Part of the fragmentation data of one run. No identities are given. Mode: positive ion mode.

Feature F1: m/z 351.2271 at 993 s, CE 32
{"peak_mz": [351.2271, 322.9557, 304.9426, 220.8842, 218.8685, 202.8734, 274.9782, 201.8659, 219.8738, 203.8787, 234.8990, 67.9350, 272.9821, 230.8683, 258.8619], "rel": [100.0, 5.4, 3.6, 3.6, 3.5, 3.4, 1.0, 0.8, 0.8, 0.7, 0.6, 0.6, 0.5, 0.5, 0.5]}

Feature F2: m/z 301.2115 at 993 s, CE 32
{"peak_mz": [301.2111, 184.8881, 189.0076, 174.9910, 200.8928, 212.1347, 287.1173, 217.8925, 218.8658, 203.0234, 245.0755, 240.2329, 185.0082, 142.0953, 270.0964, 215.9116, 214.9038, 141.0914], "rel": [100.0, 1.1, 0.9, 0.8, 0.8, 0.8, 0.7, 0.7, 0.6, 0.6, 0.6, 0.6, 0.6, 0.6, 0.6, 0.5, 0.5, 0.5]}

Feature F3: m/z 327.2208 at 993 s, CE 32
{"peak_mz": [313.2051, 295.1947, 98.9844, 327.2251, 80.9480, 174.9916, 56.9651, 71.9519, 82.9447], "rel": [100.0, 44.3, 11.1, 9.8, 3.6, 3.3, 3.2, 1.3, 1.3]}

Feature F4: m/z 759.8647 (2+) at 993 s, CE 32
{"peak_mz": [598.8911, 184.0735, 599.8925, 439.9155, 757.8651, 596.8964, 435.9215, 453.9323, 584.9029, 920.8445, 405.8736, 597.8951, 437.9153, 440.9199, 612.8918, 600.8921, 397.9043, 538.8672], "rel": [100.0, 45.5, 31.0, 29.5, 22.6, 16.4, 11.7, 10.2, 9.7, 9.3, 8.9, 8.3, 8.0, 7.5, 7.0, 6.6, 6.0, 5.5]}

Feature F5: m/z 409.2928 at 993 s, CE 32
{"peak_mz": [409.2939, 331.1782, 313.1676, 349.1879, 174.9899, 189.0059, 173.0111, 158.9949, 351.2277, 345.1949, 170.9950, 185.0134, 80.9482, 187.0270, 177.0039, 195.0697, 116.9853, 181.0541], "rel": [100.0, 40.6, 26.8, 19.6, 13.7, 12.9, 11.2, 8.8, 7.8, 7.0, 6.5, 5.7, 5.6, 5.6, 4.7, 4.3, 4.1, 3.9]}

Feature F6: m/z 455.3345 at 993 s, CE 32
{"peak_mz": [455.3347, 50.5895, 50.5955, 113.8437], "rel": [100.0, 3.2, 1.3, 0.6]}

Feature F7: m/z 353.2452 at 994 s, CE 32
{"peak_mz": [353.2499, 306.9453, 204.8751, 258.2588, 80.9486, 311.7619, 64.9101], "rel": [100.0, 1.4, 1.3, 1.0, 1.0, 1.0, 0.9]}

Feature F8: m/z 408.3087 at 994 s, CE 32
{"peak_mz": [250.1780, 81.0186, 94.0266, 236.1625, 178.1197, 206.1527, 164.1047, 150.0895, 266.1723, 108.0425, 192.1360, 136.0736, 113.0087, 122.0583, 220.1689, 248.1635, 362.3029, 221.1763], "rel": [100.0, 92.2, 39.8, 35.5, 23.4, 20.8, 16.8, 15.9, 14.3, 11.3, 11.0, 11.0, 10.4, 10.0, 7.5, 7.4, 5.5, 5.4]}

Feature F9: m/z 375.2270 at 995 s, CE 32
{"peak_mz": [375.2258, 329.1777, 311.1669, 309.1508, 303.2285, 307.1335, 347.1878, 343.1956, 361.2097, 327.1605, 315.2430, 148.8251, 176.9835], "rel": [100.0, 79.8, 33.3, 17.0, 16.1, 13.1, 12.8, 11.4, 9.1, 6.2, 4.8, 4.1, 3.9]}

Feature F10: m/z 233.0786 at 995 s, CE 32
{"peak_mz": [233.0750, 106.9603, 124.9695, 201.0118, 219.0249, 144.0755, 144.1022, 187.9976, 173.0480, 201.0776, 115.0767], "rel": [100.0, 15.7, 15.3, 14.5, 13.1, 12.2, 10.5, 9.6, 8.3, 8.3, 7.3]}

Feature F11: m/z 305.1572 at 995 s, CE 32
{"peak_mz": [305.1588, 220.8843, 218.8685, 202.8736, 201.8658, 290.9630, 219.8755, 67.9352, 203.8787, 234.8993, 51.9403, 242.9073, 221.8848, 216.8873, 230.8688, 84.9373, 217.8611, 272.9533], "rel": [100.0, 33.7, 26.9, 19.6, 9.6, 9.3, 8.9, 7.8, 6.4, 6.1, 4.6, 3.9, 3.4, 3.2, 2.9, 2.6, 2.5, 2.4]}

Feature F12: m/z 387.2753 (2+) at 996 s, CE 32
{"peak_mz": [241.0220, 254.1451, 57.0702, 71.0857, 95.0857, 433.2454, 85.1012, 208.9960, 434.2455, 242.0203, 81.0701, 254.6455, 109.1013, 97.1012, 342.1977, 489.2778, 67.0544, 490.2667], "rel": [100.0, 73.2, 59.0, 54.9, 50.0, 47.5, 40.2, 36.4, 35.5, 31.0, 28.1, 27.9, 27.6, 22.9, 20.0, 18.9, 17.2, 15.7]}

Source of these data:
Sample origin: Homo sapiens
Instrument: Thermo Q Exactive HF-X Orbitrap
Study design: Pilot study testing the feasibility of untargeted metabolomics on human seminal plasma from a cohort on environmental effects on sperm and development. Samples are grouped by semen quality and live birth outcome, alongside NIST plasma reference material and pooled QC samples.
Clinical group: low semen quality
Material: seminal plasma
Birth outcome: Live birth
Sample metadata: seminal quality: LSQ
Data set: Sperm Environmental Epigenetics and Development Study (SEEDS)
